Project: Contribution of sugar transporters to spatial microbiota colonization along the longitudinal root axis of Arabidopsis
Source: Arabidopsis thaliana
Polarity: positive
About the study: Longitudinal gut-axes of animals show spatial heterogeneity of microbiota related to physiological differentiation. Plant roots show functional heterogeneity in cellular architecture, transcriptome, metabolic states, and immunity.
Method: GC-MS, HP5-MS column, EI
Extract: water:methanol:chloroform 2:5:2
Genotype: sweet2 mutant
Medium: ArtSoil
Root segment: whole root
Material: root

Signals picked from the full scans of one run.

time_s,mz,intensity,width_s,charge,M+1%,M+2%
895,277.1,2.4e4,2,-,-,-
895,291.1,2.3e4,2,1,32,25
895,305.1,2.0e4,2,-,-,-
895,235.1,1.8e4,2,1,20,11
895,201.1,1.7e4,2,-,-,-
895,230.1,1.7e4,2,-,-,-
904,374.1,2.7e4,2,1,30,16
910,217.1,2.2e4,2,1,24,16
920,73.1,4.6e4,2,-,-,-
920,217.1,4.4e4,2,1,25,12
920,204.1,7.1e4,2,1,24,10
920,191.1,3.5e4,2,1,18,10
926,293.2,3.9e4,2,1,28,8
933,73.1,6.9e4,3,-,-,-
933,103.0,1.6e4,2,1,15,-
933,292.1,6.0e4,2,1,32,15
933,217.1,4.6e4,2,1,21,15
933,319.2,3.9e4,2,1,32,20
933,205.1,3.4e4,2,1,21,-
933,305.1,2.8e4,2,1,31,-
933,333.1,2.2e4,2,1,32,19
938,131.0,7.7e4,2,-,-,-
938,313.3,6.1e5,2,1,25,7
938,117.0,4.6e5,2,1,10,5
938,73.1,2.8e5,2,1,11,-
938,132.0,2.5e5,1,-,-,-
938,75.0,2.0e5,2,1,8,6
938,129.0,1.9e5,2,1,14,-
938,145.1,1.6e5,2,1,14,-
938,328.3,5.7e4,2,1,28,7
938,201.1,5.7e4,2,1,18,8
938,133.0,5.3e4,2,-,-,-
938,69.1,3.5e4,2,-,-,-
938,285.2,3.4e4,2,1,26,7
938,269.2,3.2e4,2,1,24,-
938,116.1,2.5e4,2,-,-,-
938,83.1,2.2e4,2,-,-,-
938,95.1,2.1e4,2,-,-,-
938,243.1,2.1e4,2,1,24,12
938,185.1,2.0e4,1,1,16,-
